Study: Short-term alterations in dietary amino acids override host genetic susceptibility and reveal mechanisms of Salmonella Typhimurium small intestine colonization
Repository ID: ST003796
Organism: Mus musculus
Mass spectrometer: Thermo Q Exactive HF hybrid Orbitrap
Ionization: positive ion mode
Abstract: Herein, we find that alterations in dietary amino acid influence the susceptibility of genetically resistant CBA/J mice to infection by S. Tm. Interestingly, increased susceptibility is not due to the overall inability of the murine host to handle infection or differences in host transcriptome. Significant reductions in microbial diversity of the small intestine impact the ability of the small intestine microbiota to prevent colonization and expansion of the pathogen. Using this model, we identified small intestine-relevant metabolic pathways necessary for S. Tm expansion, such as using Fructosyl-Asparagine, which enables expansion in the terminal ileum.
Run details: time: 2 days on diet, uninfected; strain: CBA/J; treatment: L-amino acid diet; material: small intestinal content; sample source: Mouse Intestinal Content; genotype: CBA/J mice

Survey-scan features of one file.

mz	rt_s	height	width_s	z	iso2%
795.4306	365	9.8e5	4	1	9
454.1585	365	7.3e5	3	1	-
516.2992	365	7.0e5	5	1	-
316.1867	365	5.3e5	9	-	-
498.2885	365	5.0e5	5	1	-
294.1547	366	1.3e6	6	1	-
678.3519	366	4.5e5	4	-	-
858.4958	366	4.1e5	6	3	-
321.1445	366	6.6e5	7	-	-
92.0372	366	6.0e5	15	-	-
866.4041	366	4.1e5	4	1	15
81.0340	366	3.9e5	5	-	-
183.0850	366	1.9e6	1	-	-
359.0614	366	6.1e5	7	-	-
138.0551	367	2.2e6	2	-	-
158.0925	367	2.1e6	7	-	-
229.1548	367	6.2e5	7	-	-
859.1647	367	4.5e5	6	1	-
171.1644	367	3.9e5	3	-	-
165.1314	368	8.6e5	2	-	-
722.3156	368	4.2e5	3	-	-
347.0948	368	1.2e6	2	1	-
244.0793	368	1.0e6	2	1	-
700.3337	368	4.3e5	9	-	-
226.0451	368	3.8e5	3	1	-
70.0652	368	1.0e6	2	-	-
74.0964	368	3.3e6	4	-	-
170.1628	369	7.4e5	6	-	-
165.1314	370	1.4e6	2	1	-
92.0372	370	4.9e5	103	-	-
163.1159	371	8.6e5	6	1	-
201.0523	371	7.3e5	6	-	-
188.1112	371	2.1e6	4	-	-
209.0898	371	6.5e5	6	1	-
165.1314	371	1.3e6	3	-	-
70.0652	371	1.9e6	4	-	-
193.1511	372	2.0e6	5	1	-
363.9965	372	5.3e5	5	-	-
499.9716	372	5.2e5	5	-	-
223.0342	372	4.1e5	4	-	-
228.0219	373	9.7e5	5	-	-
770.8506	373	8.6e5	5	-	-
296.0093	373	2.4e6	4	1	-
906.8255	373	4.1e5	5	-	-
294.9390	373	2.5e6	5	-	-
498.9012	373	2.4e6	5	1	4
70.0652	373	1.9e6	4	-	-
566.8886	373	1.7e6	5	1	4
634.8759	373	1.2e6	5	1	6
702.8633	373	1.1e6	5	-	-
838.8381	373	6.2e5	5	1	-
508.0780	373	5.7e5	7	1	-
431.9842	373	5.5e5	5	-	-
479.1013	374	4.1e5	7	-	-
243.1340	374	1.4e6	6	-	-
440.0904	374	9.6e5	7	1	-
372.1029	375	2.1e6	9	-	-
373.9480	375	1.7e6	4	1	5
411.1138	375	7.3e5	9	-	-
265.1159	375	6.6e5	5	1	-
305.9607	375	3.5e6	4	1	5
237.9733	375	2.2e6	3	1	-
441.9355	375	1.4e6	5	-	-
509.9232	375	8.8e5	5	1	7
645.8978	375	5.7e5	5	1	-
781.8726	375	4.6e5	4	-	-
713.8851	376	4.9e5	5	1	-
577.9105	376	6.1e5	5	1	-
128.0177	376	7.9e5	3	-	-
316.9825	376	4.6e5	7	-	-
452.9573	376	4.1e5	5	-	-
384.9698	377	4.5e5	6	-	-
639.2745	377	5.5e5	4	1	-
617.2925	378	1.9e6	6	-	-
128.0177	378	8.1e5	3	-	-
409.1969	378	6.3e5	6	1	-
618.2960	379	6.2e5	6	-	-
868.4382	379	6.3e5	5	2	-
189.1235	381	4.0e5	10	-	-
857.4473	381	1.4e6	5	2	-
232.1180	381	5.4e5	7	-	-
74.0964	382	3.2e6	2	-	-
195.0742	382	6.3e5	4	-	-
173.0922	382	1.7e6	2	-	-
695.3781	382	1.3e6	5	1	7
203.0527	383	1.4e6	2	-	-
155.0816	383	1.0e6	5	-	-
343.1265	383	4.0e5	9	-	-
173.0922	384	2.3e6	4	1	-
676.3738	384	6.4e5	7	-	-
585.4082	384	7.9e5	5	1	-
141.0659	384	4.7e5	9	1	-
402.2904	384	3.9e5	4	-	-
401.2870	385	1.9e6	4	-	-
294.1424	385	5.2e5	5	-	-
205.0683	386	2.7e6	2	-	-
366.0949	386	1.3e6	11	-	-
381.0504	386	6.0e5	18	-	-
677.2526	386	5.6e5	5	1	-
231.1340	386	1.1e6	13	-	-
676.8753	386	4.6e5	7	-	-
555.2538	386	3.8e5	6	-	-
74.0964	386	3.5e6	5	-	-
171.1690	386	2.2e6	2	-	-
282.1423	386	1.4e6	7	1	-
367.1444	386	7.8e5	6	-	-
409.2057	386	4.2e5	7	1	-
312.1528	387	1.4e6	6	1	-
302.1111	387	8.8e5	4	1	-
348.1052	387	5.7e5	9	1	29
497.1335	387	5.0e5	6	1	-
272.1604	387	4.3e5	8	-	-
321.1445	387	8.0e5	9	1	-
755.9633	387	5.0e5	4	2	-
205.0683	387	3.5e6	4	1	2
280.1292	387	7.0e5	6	-	-
539.2799	387	6.3e5	6	1	-
277.0893	387	5.4e5	5	-	-
383.1158	388	3.0e6	5	1	-
260.1605	388	1.1e6	6	-	-
339.1638	388	8.8e5	10	1	-
244.0792	388	6.5e5	5	-	-
329.1371	388	5.3e5	7	-	-
407.2651	388	4.8e5	5	-	-
74.0964	388	3.2e6	1	-	-
349.1393	388	1.4e6	7	1	-
290.1709	388	6.2e5	10	-	-
326.1234	388	5.6e5	9	-	-
292.1178	388	5.5e5	6	-	-
514.2305	388	5.2e5	4	-	-
120.0807	388	4.5e5	16	-	-
492.2486	388	4.4e5	4	-	-
264.1230	388	4.0e5	8	-	-
293.1707	388	5.1e5	8	-	-
219.0266	388	4.3e5	6	-	-
233.1496	389	1.6e6	4	1	-
241.1158	389	4.9e5	13	-	-
384.1143	389	1.4e6	3	1	-
82.0335	389	8.1e5	8	-	-
217.1184	389	7.6e5	6	-	-
294.1445	389	7.1e5	4	-	-
82.0343	389	3.8e5	8	-	-
331.1974	389	1.1e6	6	1	-
268.1267	390	1.9e6	9	-	-
549.3494	390	1.8e6	6	1	-
116.0706	390	1.7e6	4	-	-
246.1449	390	1.4e6	9	-	-
261.1445	390	8.8e5	11	-	-
294.1639	390	6.3e5	6	-	-
570.3245	390	3.1e6	6	1	-
592.3065	390	2.7e6	7	1	-
353.1793	390	6.8e5	12	-	-
535.3337	390	5.4e5	6	-	-
294.1453	390	6.1e5	3	-	-
413.1237	390	4.7e5	5	1	-
317.1821	390	3.8e5	11	-	-
198.0973	390	8.9e5	7	-	-
295.1289	391	9.7e5	4	1	-
328.1514	391	6.5e5	7	-	-
906.4410	391	3.9e5	5	-	-
301.1505	392	5.6e5	9	1	-
171.1690	392	1.5e6	1	-	-
213.1234	392	1.3e6	6	-	-
118.0862	392	1.1e6	10	-	-
294.1452	392	7.2e5	5	-	-
523.2853	392	6.3e5	5	1	-
486.1993	393	7.6e5	4	1	-
464.2174	393	5.3e5	5	1	-
501.3030	393	5.0e5	5	-	-
154.1618	393	4.0e5	5	-	-
229.1184	393	3.1e6	6	-	-
553.2957	393	5.9e5	5	1	-
213.1234	393	1.3e6	1	-	-
326.1686	393	5.3e5	6	-	-
494.8116	393	4.0e5	2	-	-
171.1690	394	1.3e6	7	-	-
230.1218	394	4.2e5	5	-	-
304.1866	394	4.8e5	8	1	-
638.3678	395	2.4e6	6	2	-
460.2765	395	2.0e6	7	1	-
687.4034	395	5.8e5	5	1	-
424.2165	395	5.5e5	6	-	-
648.8572	395	1.5e6	5	2	-
402.2347	395	4.3e5	6	1	-
643.2683	395	4.1e5	8	1	-
637.8662	396	3.4e6	6	1	-
660.3925	396	1.1e6	6	1	-
504.3180	396	7.5e5	8	-	-
544.2412	396	5.1e5	4	1	-
267.1339	397	2.1e6	6	-	-
213.1234	397	1.7e6	3	-	-
494.2595	397	7.6e5	6	1	-
251.1060	397	5.3e5	6	-	-
143.0816	397	4.3e5	6	-	-
522.2593	397	4.2e5	5	-	-
359.1325	397	3.9e5	5	-	-
337.1506	397	3.9e5	6	-	-
354.1635	397	4.5e5	13	-	-
634.3920	397	5.0e5	5	-	-
472.2766	397	5.0e5	6	1	-
401.2871	397	4.5e5	6	-	-
953.6027	397	1.9e6	5	1	19
477.3051	398	3.1e6	5	2	-
253.1183	398	1.4e6	6	-	-
290.1710	398	7.9e5	7	1	-
478.3082	398	6.4e5	4	-	-
383.1158	398	2.6e6	5	-	-
261.1445	398	1.7e6	5	-	-
328.1285	398	4.0e5	6	-	-
219.1340	398	2.7e6	5	1	-
332.1814	398	1.2e6	10	1	-
302.1709	398	9.6e5	6	-	-
328.1288	398	4.1e5	6	-	-
258.1336	399	1.7e6	8	-	-
73.5370	399	1.3e6	9	-	-
126.0219	399	1.2e6	5	-	-
73.5377	399	6.2e5	9	-	-
381.1866	399	5.3e5	5	1	-
549.3242	399	5.1e5	5	1	-
587.3397	399	4.4e5	5	1	-
408.1974	399	4.1e5	4	-	-
644.4339	399	9.0e5	6	1	-
623.3633	399	4.9e5	2	2	-
292.1389	399	4.7e5	7	-	-
213.1234	399	1.9e6	3	-	-
366.1659	399	4.1e5	5	-	-
603.3646	400	1.2e6	5	-	-
219.0266	400	4.8e5	6	-	-
198.0973	400	1.7e6	5	1	-
180.0867	400	5.6e5	5	-	-
244.0792	400	5.2e5	4	-	-
324.1545	400	3.9e5	6	-	-
373.2808	400	1.2e6	7	-	-
247.1289	400	6.7e5	6	-	-
148.0968	400	4.8e5	4	-	-
555.2749	400	4.3e5	5	-	-
294.1446	400	1.5e6	6	-	-
464.2028	400	1.0e6	5	-	-
498.3398	400	7.9e5	12	1	-
533.2929	400	5.9e5	4	-	-
295.1530	400	5.4e5	4	-	-
634.3768	400	5.4e5	5	-	-
344.1814	400	4.0e5	5	1	-
230.1388	401	1.2e6	9	-	-
257.1495	401	2.1e6	5	1	-
294.1624	401	9.4e5	6	-	-
897.0475	401	3.9e5	4	2	-
310.1760	401	1.2e6	12	-	-
207.0799	401	1.0e6	5	1	-
248.1493	401	9.8e5	9	1	-
383.1447	401	8.8e5	8	-	-
213.1234	402	2.3e6	2	-	-
175.1078	402	1.4e6	3	-	-
260.1605	402	6.7e5	8	-	-
278.1481	402	4.4e5	8	-	-
294.1464	402	1.2e6	1	-	-
333.1555	402	5.7e5	4	1	-
745.4075	402	8.6e5	4	2	-
638.3483	402	4.0e5	4	1	-
616.3664	403	9.3e5	5	1	-
756.3983	403	8.0e5	4	2	-
477.2127	403	7.4e5	5	-	-
353.1794	403	9.7e5	4	-	-
207.1241	403	6.2e5	5	1	-
159.0765	403	5.6e5	5	-	-
334.1396	403	1.9e6	6	-	-
141.0659	403	1.1e6	6	1	-
197.0898	403	5.9e5	3	-	-
118.0862	403	1.1e6	6	-	-
294.1657	403	7.8e5	4	-	-
332.1104	403	5.8e5	8	-	-
256.0815	403	4.4e5	5	1	-
609.2843	404	6.5e5	5	-	-
282.1423	404	5.0e5	6	1	-
230.0959	404	2.0e6	6	1	-
175.1079	404	1.7e6	5	-	-
335.1429	404	4.0e5	5	-	-
277.0895	405	1.3e6	5	1	-
729.4232	405	1.1e6	4	-	-
551.2825	405	7.6e5	5	1	-
362.1921	405	5.6e5	6	-	-
802.4919	405	4.1e5	5	-	-
729.9247	405	7.3e5	5	2	-
486.3651	405	5.7e5	5	-	-
731.3545	405	4.9e5	4	-	-
534.3400	406	5.4e5	4	1	-
201.9839	406	6.0e5	1	-	-
117.0658	406	5.1e5	2	-	-
474.2826	407	6.7e5	3	-	-
283.1263	407	4.4e5	3	-	-
435.2715	407	7.2e5	4	1	-
127.0502	407	9.4e5	7	1	-
872.4129	407	7.0e5	5	2	-
136.0619	407	4.4e5	6	-	-
117.0658	408	6.3e5	4	-	-
213.1234	408	2.5e6	14	1	-
148.0428	408	2.4e6	3	1	5
203.9797	408	6.5e5	1	-	-
294.1467	409	1.1e6	4	-	-
284.1605	409	8.1e5	13	1	-
391.2073	409	2.2e6	6	1	-
118.0862	409	9.7e5	8	-	-
120.0113	409	8.9e5	1	-	-
489.2666	409	7.7e5	5	1	-
247.1289	410	2.2e6	11	-	-
294.1467	410	1.2e6	3	1	-
294.1643	410	4.9e5	5	-	-
323.0034	411	9.0e5	5	1	-
811.9771	411	4.4e5	4	2	-
559.3086	411	9.8e5	5	1	-
202.9872	411	8.4e5	5	-	-
202.9833	411	3.8e5	6	-	-
120.0113	411	1.4e6	4	1	4
430.2659	412	4.2e5	6	-	-
620.9633	412	7.1e5	4	1	31
294.1645	412	4.7e5	1	-	-
203.9797	412	2.3e6	5	1	3
219.0105	412	2.2e6	5	1	-
313.1144	413	2.1e6	9	-	-
122.0270	413	4.9e5	8	-	-
294.1639	413	3.8e5	3	-	-
616.8189	413	1.4e6	5	2	-
625.9187	413	3.8e5	6	-	-
212.1030	413	4.7e5	5	1	-
291.1187	414	6.0e5	8	-	-
247.1401	414	5.7e5	4	1	-
276.0901	414	4.1e5	10	-	-
314.1068	414	7.9e5	10	1	-
294.1646	414	4.3e5	4	-	-
294.1007	415	2.5e6	10	1	4
530.2822	415	7.8e5	6	1	-
449.2064	415	5.8e5	4	-	-
661.2674	415	4.5e5	5	-	-
260.1606	415	2.0e6	5	1	-
279.1551	415	1.1e6	8	1	-
146.0812	415	4.3e5	4	-	-
240.0359	415	1.2e6	5	-	-
342.1295	416	1.9e6	6	1	-
276.1553	416	7.3e5	7	-	-
192.0325	416	4.6e5	5	-	-
458.3084	416	1.1e6	5	-	-
361.2078	416	3.9e5	15	-	-
132.0768	417	1.7e6	1	-	-
229.1184	417	9.1e5	5	-	-
281.1132	417	6.3e5	4	-	-
316.1366	417	1.5e6	5	1	-
373.2808	417	8.5e5	4	-	-
348.1764	417	4.8e5	5	1	-
277.0894	417	4.1e5	3	-	-
278.1169	417	4.0e5	3	1	-
510.3035	418	9.8e5	4	1	-
239.1026	418	9.0e5	5	1	-
322.2124	418	6.0e5	5	-	-
430.3023	418	5.7e5	4	1	-
350.1209	418	5.1e5	5	1	-
246.1449	418	1.7e6	4	1	-
581.3405	418	4.8e5	4	1	-
334.0929	418	9.7e5	5	1	5
203.1027	419	1.8e6	2	1	-
354.2134	419	4.0e5	4	1	-
391.2184	419	3.9e5	6	1	-
401.2870	419	1.1e6	5	-	-
126.1026	419	6.4e5	1	-	-
407.2651	419	5.6e5	5	-	-
219.1340	419	9.5e5	10	1	-
133.0738	420	1.4e6	2	-	-
902.2316	420	5.8e5	4	2	-
902.4823	420	8.7e5	5	2	-
133.0738	421	2.1e6	1	-	-
253.1658	421	1.8e6	9	1	-
217.1295	421	1.3e6	6	1	-
290.1709	421	9.6e5	6	1	-
460.2399	422	6.5e5	6	-	-
389.2027	422	6.3e5	10	1	-
697.2488	422	4.3e5	5	1	-
455.2399	422	4.2e5	6	-	-
132.4620	422	5.2e5	7	-	-
131.6931	422	5.0e5	7	-	-
133.0737	422	2.9e6	4	1	-
154.0587	422	1.4e6	6	1	-
423.2711	422	1.4e6	4	1	-
724.4163	422	6.4e5	5	-	-
264.1434	423	5.6e5	5	1	-
126.1026	423	1.9e6	5	1	-
114.0661	423	1.1e6	7	-	-
525.2851	423	6.7e5	3	1	-
391.2071	423	6.4e5	7	1	-
136.0481	423	7.4e5	6	-	-
285.1280	423	5.4e5	4	1	-
318.1657	424	6.4e5	6	1	-
688.8834	424	5.4e5	6	1	-
724.9177	424	4.9e5	4	2	-
375.1871	424	1.7e6	5	1	-
205.1183	424	1.4e6	4	1	-
110.0269	425	8.5e5	5	-	-
198.0890	425	8.2e5	5	-	-
198.1237	425	8.2e5	5	1	-
443.1804	425	8.1e5	9	1	-
688.3820	425	6.1e5	6	-	-
361.1966	425	4.3e5	4	1	-
